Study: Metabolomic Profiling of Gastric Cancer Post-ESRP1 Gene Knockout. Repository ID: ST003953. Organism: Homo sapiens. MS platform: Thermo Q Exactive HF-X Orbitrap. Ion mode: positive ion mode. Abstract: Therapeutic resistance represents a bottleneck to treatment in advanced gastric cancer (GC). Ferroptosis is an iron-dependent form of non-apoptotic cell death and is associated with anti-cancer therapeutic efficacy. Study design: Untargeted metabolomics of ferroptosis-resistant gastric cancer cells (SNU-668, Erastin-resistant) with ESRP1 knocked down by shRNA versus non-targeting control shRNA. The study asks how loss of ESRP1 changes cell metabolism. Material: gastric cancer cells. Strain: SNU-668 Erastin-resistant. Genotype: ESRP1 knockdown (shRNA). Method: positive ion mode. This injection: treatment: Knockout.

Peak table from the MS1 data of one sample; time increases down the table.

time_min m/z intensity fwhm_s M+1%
6.36 235.2053 5.0e6 3 -
6.36 368.2190 2.3e6 4 -
6.36 600.4671 1.8e6 4 -
6.36 570.3544 1.2e6 4 -
6.36 463.3390 9.8e5 3 -
6.36 297.2416 9.3e5 4 -
6.37 456.4402 7.9e6 4 34
6.37 352.2451 4.3e6 4 -
6.37 188.1280 3.0e6 3 -
6.37 521.3424 2.9e6 4 -
6.37 173.0783 2.6e6 17 -
6.37 194.1151 2.2e6 4 -
6.37 328.3205 1.9e6 3 -
6.37 504.3071 1.9e6 4 -
6.37 155.1066 1.8e6 4 -
6.37 217.1046 1.4e6 16 -
6.37 472.4354 1.2e6 8 -
6.37 215.1640 1.2e6 4 -
6.37 744.5885 1.0e6 6 -
6.37 729.5234 8.9e5 4 -
6.37 558.4362 3.8e6 3 34
6.37 556.4408 2.2e6 3 -
6.37 412.0226 1.1e6 2 -
6.37 277.2158 8.4e5 3 -
6.38 788.6081 6.0e6 13 -
6.38 516.2933 5.4e6 5 30
6.38 808.5821 5.2e6 11 -
6.38 117.1469 2.7e6 19 -
6.38 362.2656 2.3e6 2 -
6.38 546.3548 2.2e6 5 -
6.38 248.2452 1.3e6 10 -
6.38 564.5534 1.3e6 11 -
6.38 173.1324 1.1e6 3 -
6.38 272.2579 9.2e5 2 -
6.38 98.9191 8.4e5 4 -
6.39 337.2343 9.4e6 3 19
6.39 243.2105 4.2e6 4 -
6.39 340.2836 3.8e6 2 -
6.39 512.4151 2.6e6 3 -
6.39 363.2248 1.7e6 15 -
6.39 102.1249 1.4e6 3 -
6.39 482.3230 1.1e6 3 -
6.39 331.2084 1.1e6 4 -
6.39 614.4826 1.0e6 5 -
6.39 300.2293 9.2e5 2 -
6.40 465.3083 2.7e6 3 -
6.40 102.1321 2.2e6 7 -
6.40 421.2662 2.1e6 13 -
6.40 319.1510 1.9e6 16 -
6.40 324.2891 1.8e6 8 -
6.40 336.3253 1.6e6 3 -
6.40 468.3886 1.6e6 2 -
6.40 222.1850 1.1e6 3 -
6.40 528.4615 9.3e5 8 -
6.40 500.4664 9.0e5 5 -
6.41 240.2320 1.0e7 4 18
6.41 429.3177 2.8e6 4 40
6.41 508.3392 2.4e6 5 -
6.41 789.6137 2.0e6 8 -
6.41 82.9454 1.6e6 21 -
6.41 89.0714 1.2e6 18 -
6.41 249.1569 1.2e6 15 -
6.41 348.2869 1.0e6 2 -
6.41 282.2971 2.4e6 7 -
6.41 266.2474 2.2e6 3 -
6.41 122.0965 1.9e6 28 -
6.41 145.1012 1.2e6 4 -
6.41 87.3983 1.1e6 11 -
6.41 802.5339 1.1e6 2 -
6.41 171.1490 8.5e5 5 -
6.41 70.5698 8.2e5 5 -
6.42 237.2210 1.4e7 3 18
6.42 454.2919 9.5e6 3 27
6.42 81.0704 8.0e6 16 -
6.42 219.2105 7.9e6 5 -
6.42 339.2890 7.8e6 6 -
6.42 83.0608 5.7e6 41 -
6.42 134.0712 3.9e6 22 -
6.42 476.2742 2.8e6 3 -
6.42 313.2733 2.6e6 4 -
6.42 102.1088 2.2e6 18 -
6.42 98.9845 2.1e6 9 -
6.42 526.4300 2.0e6 2 -
6.42 282.1932 1.7e6 4 -
6.42 528.4974 1.7e6 4 -
6.42 112.8959 1.6e6 18 -
6.42 424.2816 1.6e6 2 -
6.42 536.5222 1.5e6 2 -
6.42 570.4566 1.4e6 2 -
6.42 547.3583 1.1e6 4 -
6.42 70.5689 8.0e5 16 -
6.43 502.2899 7.4e6 4 -
6.43 780.5526 6.9e6 9 46
6.43 407.2761 6.6e6 2 -
6.43 484.4717 4.1e6 4 43
6.43 385.2922 4.1e6 2 -
6.43 469.2919 3.6e6 2 38
6.43 303.2317 2.9e6 3 -
6.43 809.5847 2.8e6 12 -
6.43 371.1623 2.4e6 6 -
6.43 755.5397 2.0e6 10 -
6.43 485.2650 1.8e6 2 -
6.43 824.5558 1.5e6 8 -
6.43 784.5822 1.3e6 15 -
6.43 223.2055 1.1e6 3 -
6.44 557.5034 2.2e6 5 -
6.44 479.3090 1.5e6 23 -
6.44 94.0654 1.4e6 36 -
6.44 200.1644 1.4e6 3 -
6.44 267.1852 1.3e6 16 -
6.44 443.3339 1.1e6 2 -
6.44 720.5883 1.0e6 4 -
6.44 551.3179 9.6e5 5 -
6.44 83.0690 1.9e6 4 -
6.45 175.1480 1.2e7 5 21
6.45 207.1741 7.1e6 4 -
6.45 203.1793 4.6e6 4 -
6.45 140.1069 3.8e6 3 -
6.45 221.2262 3.6e6 3 -
6.45 241.2215 2.7e6 7 -
6.45 131.0855 2.0e6 10 -
6.45 106.0654 1.9e6 5 -
6.45 97.1015 1.8e6 5 -
6.45 102.1479 1.5e6 5 -
6.45 490.3728 1.3e6 6 -
6.45 157.1222 1.3e6 13 -
6.45 84.0874 1.2e6 5 -
6.45 70.3157 1.0e6 3 -
6.46 147.1167 1.2e7 3 12
6.46 123.1169 1.2e7 4 -
6.46 161.1323 1.2e7 4 19
6.46 238.2163 1.1e7 4 -
6.46 133.1011 9.5e6 4 17
6.46 189.1636 9.2e6 4 -
6.46 107.0858 8.9e6 4 -
6.46 179.1792 8.2e6 4 -
6.46 168.1381 7.9e6 4 -
6.46 181.1584 6.8e6 4 -
6.46 167.1429 6.6e6 4 -
6.46 70.0648 6.3e6 4 -
6.46 151.1481 6.1e6 3 -
6.46 100.0760 5.7e6 5 -
6.46 165.1273 5.7e6 4 -
6.46 137.1324 5.6e6 4 -
6.46 154.1225 5.1e6 3 -
6.46 221.1897 4.8e6 4 -
6.46 153.1273 4.7e6 4 -
6.46 184.0731 4.6e6 12 -
6.46 151.1117 4.4e6 4 -
6.46 70.0660 4.2e6 4 -
6.46 137.0960 3.8e6 4 -
6.46 83.0496 2.9e6 5 -
6.46 196.2058 2.3e6 4 -
6.46 279.0281 2.1e6 4 -
6.46 281.5065 1.8e6 4 -
6.46 703.5736 1.6e6 20 -
6.46 719.5766 1.6e6 6 -
6.46 182.1904 1.6e6 3 -
6.46 370.1592 1.5e6 3 -
6.46 80.1352 1.3e6 3 -
6.47 196.1694 1.3e7 4 16
6.47 182.1538 1.0e7 4 12
6.47 762.5908 8.4e6 7 24
6.47 165.1636 8.0e6 4 -
6.47 179.1429 6.9e6 4 -
6.47 93.0702 6.8e6 5 -
6.47 193.1585 6.5e6 4 -
6.47 262.2525 5.8e6 4 -
6.47 79.0547 5.5e6 3 -
6.47 281.1776 3.1e6 3 -
6.47 759.5713 2.4e6 16 -
6.47 220.2137 1.9e6 5 -
6.47 706.6327 1.7e6 4 -
6.47 79.0421 1.2e6 9 -
6.47 80.1453 1.1e6 3 -
6.48 479.3334 9.3e6 7 29
6.48 302.2447 8.0e6 4 -
6.48 477.3182 5.6e6 4 -
6.48 338.3407 4.2e6 5 -
6.48 340.2404 2.8e6 5 -
6.48 429.3837 2.7e6 7 -
6.48 316.2304 2.3e6 4 -
6.48 439.3408 2.2e6 7 -
6.48 281.3575 1.9e6 3 -
6.48 419.2771 1.7e6 5 -
6.48 380.1875 1.7e6 3 -
6.48 123.0805 1.7e6 5 -
6.48 84.5077 1.5e6 9 -
6.48 98.0967 1.1e6 4 -
6.48 518.3209 1.1e7 4 30
6.48 331.1455 1.3e6 3 -
6.49 460.2793 1.3e7 3 23
6.49 163.0725 8.9e6 3 -
6.49 342.2995 8.3e6 3 -
6.49 251.1611 4.8e6 3 -
6.49 476.2529 3.8e6 3 -
6.49 534.2946 3.6e6 5 -
6.49 179.1038 2.9e6 2 -
6.49 122.0965 1.5e6 3 -
6.50 367.2445 1.3e7 3 17
6.50 339.2371 9.0e6 30 -
6.50 782.5660 8.3e6 10 59
6.50 364.2814 4.7e6 3 -
6.50 383.2757 4.6e6 3 -
6.50 560.3105 3.3e6 5 -
6.50 295.1874 2.6e6 2 -
6.50 435.3937 2.5e6 2 -
6.50 482.2611 2.3e6 3 -
6.50 298.2220 2.1e6 8 -
6.51 544.3365 1.2e7 3 28
6.51 512.5030 1.1e7 3 37
6.51 675.5424 6.8e6 5 40
6.51 281.1955 4.0e6 31 -
6.51 360.2559 3.9e6 4 -
6.51 413.2655 3.7e6 6 -
6.51 718.5729 3.3e6 11 -
6.51 486.2941 3.3e6 2 -
6.51 459.3074 3.3e6 2 -
6.51 300.2894 3.3e6 2 -
6.51 435.3073 3.3e6 4 -
6.51 340.2588 3.0e6 4 -
6.51 341.2215 2.9e6 14 -
6.51 421.2662 2.4e6 2 -
6.51 479.3109 2.4e6 4 -
6.51 357.2675 2.2e6 2 -
6.51 233.1316 2.0e6 5 -
6.51 281.1376 1.8e6 2 -
6.51 363.2245 1.8e6 2 -
6.51 453.3428 1.8e6 2 -
6.51 136.0215 1.7e6 4 -
6.51 275.2771 1.4e6 3 -
6.51 107.9670 1.4e6 3 -
6.51 84.5091 1.2e6 6 -
6.51 282.2216 9.7e6 2 -
6.51 806.5678 4.8e6 5 71
6.51 185.1173 4.0e6 13 -
6.51 326.3048 2.9e6 2 -
6.51 798.5391 2.8e6 14 -
6.51 393.2968 2.4e6 7 -
6.51 391.2834 1.9e6 2 -
6.52 535.5187 1.0e7 2 43
6.52 297.2894 8.7e6 2 -
6.52 316.3204 3.4e6 3 -
6.52 706.5293 2.0e6 10 -
6.52 102.1320 1.7e6 3 -
6.53 228.1957 2.8e6 3 -
6.54 362.2406 3.7e6 36 -
6.55 191.1792 6.6e6 5 -
6.55 701.5573 6.0e6 7 -
6.55 299.3049 5.9e6 5 -
6.55 283.1920 5.7e6 2 -
6.55 240.2681 5.1e6 5 -
6.55 86.0604 3.7e6 6 -
6.55 283.5354 3.5e6 6 -
6.55 581.3984 3.3e6 7 -
6.55 452.3121 2.2e6 3 -
6.55 70.5687 1.1e7 6 -
6.55 177.1636 7.6e6 5 -
6.55 70.5700 6.6e6 6 -
6.55 111.0806 6.2e6 5 -
6.55 205.1949 4.0e6 4 -
6.55 125.0961 3.9e6 7 -
6.55 70.8196 2.8e6 4 -
6.55 97.1014 2.4e6 4 -
6.55 222.5070 2.2e6 6 -
6.55 80.1436 2.0e6 5 -
6.55 80.1336 1.8e6 6 -
6.55 80.0649 1.7e6 4 -
6.56 135.1168 1.2e7 6 -
6.56 93.0702 6.1e6 6 -
6.56 198.2214 3.1e6 5 -
6.56 122.1046 2.8e6 5 -
6.56 70.8206 2.7e6 5 -
6.56 142.1589 2.7e6 6 -
6.56 382.2033 2.0e6 4 -
6.56 119.0686 1.8e6 4 -
6.56 72.0460 1.5e6 3 -
6.57 482.3233 9.2e6 3 26
6.57 481.3492 5.8e6 2 -
6.57 195.1742 5.1e6 4 -
6.57 209.1897 4.5e6 5 -
6.57 241.2354 4.0e6 4 -
6.57 264.2684 3.8e6 4 -
6.57 281.0304 3.4e6 6 -
6.57 223.2052 2.9e6 5 -
6.57 150.1357 1.8e6 4 -
6.57 72.0449 1.5e6 6 -
6.58 97.0651 6.6e6 15 -
6.58 753.5220 3.7e6 9 -
6.58 768.4921 3.1e6 9 -
6.58 86.0968 2.8e6 17 -
6.59 291.2677 3.2e6 3 -
6.59 441.3562 2.3e6 4 -
6.59 136.0215 2.1e6 11 -
6.59 341.3047 1.9e6 4 -
6.59 733.5536 1.4e6 2 -
6.60 88.0761 7.6e6 122 -
6.60 458.3830 4.1e6 8 -
6.60 501.3751 2.9e6 20 -
6.60 517.3693 1.5e6 4 -
6.61 270.2790 1.1e7 3 20
6.61 734.5682 9.7e6 8 34
6.61 752.5191 6.8e6 10 -
6.61 379.2809 4.4e6 4 -
6.61 565.3637 3.8e6 2 -
6.61 726.5029 3.3e6 11 -
6.61 465.3537 3.2e6 7 -
6.61 531.3918 2.7e6 48 -
6.61 302.2446 2.0e6 5 -
6.61 427.3611 1.8e6 7 -
6.61 110.0203 1.7e6 5 -
6.61 133.1012 1.5e6 4 -
6.61 228.1959 1.3e6 4 -
6.61 756.5525 1.1e7 7 50
6.61 778.5341 3.5e6 7 -
6.61 357.2991 2.5e6 4 -
6.61 131.1623 2.4e6 9 -
6.61 544.3363 2.2e6 7 -
6.61 540.5337 1.8e6 7 -
6.61 135.0804 1.5e6 22 -
6.61 196.1694 1.2e6 7 -
6.62 296.2945 1.1e7 4 25
6.62 228.2321 3.7e6 8 -
6.62 161.1324 2.0e6 6 -
6.62 97.1015 1.5e6 7 -
6.62 242.2473 1.1e6 5 -
6.63 337.2341 2.5e6 14 -
6.63 81.0533 2.4e6 9 -
6.63 643.5261 2.2e6 3 -
6.63 526.3127 1.6e6 4 -
6.63 239.1616 1.3e6 6 -
6.63 200.2007 1.2e6 4 -
6.64 806.5667 2.1e6 9 -
6.64 122.1258 1.5e6 11 -
6.64 718.5727 1.5e6 2 -
6.64 339.2890 1.4e6 4 -
6.65 301.1405 7.5e6 20 -
6.65 425.2138 3.1e6 4 -
6.65 112.8958 3.0e6 4 -
6.65 282.2394 2.8e6 5 -
6.65 296.2579 2.6e6 6 -
6.65 163.0388 2.1e6 18 -
6.65 79.0758 1.7e6 10 -
6.65 140.1150 1.4e6 4 -
6.65 344.2612 1.3e6 4 -
6.65 502.3770 1.2e6 12 -
6.65 252.2325 1.2e6 2 -
6.65 281.1955 4.3e6 47 -
6.65 487.2965 1.9e6 7 -
6.65 167.1541 1.2e6 8 -
6.66 478.3885 2.8e6 2 -
6.66 803.5404 1.8e6 2 -
6.66 388.2872 1.7e6 2 -
6.66 85.0783 1.5e6 12 -
6.66 466.3565 1.4e6 3 -
6.66 120.0809 1.1e6 14 -
6.66 449.2874 1.0e6 5 -
6.67 565.5660 1.0e7 3 42
6.67 209.0806 9.8e6 3 -
6.67 191.0701 6.0e6 3 -
6.67 121.0285 5.1e6 3 -
6.67 167.0337 4.3e6 2 -
6.67 297.1012 3.6e6 15 -
6.67 454.2914 3.4e6 3 -
6.67 492.4039 2.7e6 3 -
6.67 190.0497 2.0e6 2 -
6.67 323.2939 1.8e6 13 -
6.67 832.5841 1.3e6 5 -
6.67 139.0388 1.2e6 3 -
6.68 593.5966 8.1e6 3 45
6.68 589.5653 4.3e6 4 -
6.68 325.3207 3.5e6 2 -
6.68 518.3209 1.5e6 9 -
6.68 219.2104 1.0e6 4 -
6.68 275.2726 1.1e7 3 20
6.68 397.2789 8.1e6 93 -
6.68 77.5764 1.8e6 3 -
6.68 88.1277 1.3e6 20 -
6.68 199.1883 1.0e6 4 -
6.68 73.9485 7.9e5 2 -
6.69 371.3147 1.1e7 3 20
6.69 332.2918 4.1e6 3 -
6.69 409.2705 4.0e6 3 -
6.69 357.2671 2.0e6 9 -
6.69 331.1451 1.8e6 15 -
6.69 103.1250 1.6e6 7 -
6.69 90.0553 1.5e6 10 -
6.69 332.3308 1.4e6 5 -
6.69 327.1409 1.2e6 5 -
6.69 237.2208 8.4e5 6 -
6.70 388.3411 2.1e6 2 -
6.70 590.5684 2.1e6 4 -
6.70 381.2968 1.5e6 6 -
6.70 495.3279 1.5e6 8 -
6.70 101.0600 1.4e6 7 -
6.70 298.2064 1.1e6 14 -
6.70 383.2756 1.0e6 8 -
6.70 295.1872 1.0e6 13 -
6.70 157.1222 9.7e5 6 -
6.70 179.1790 9.6e5 3 -
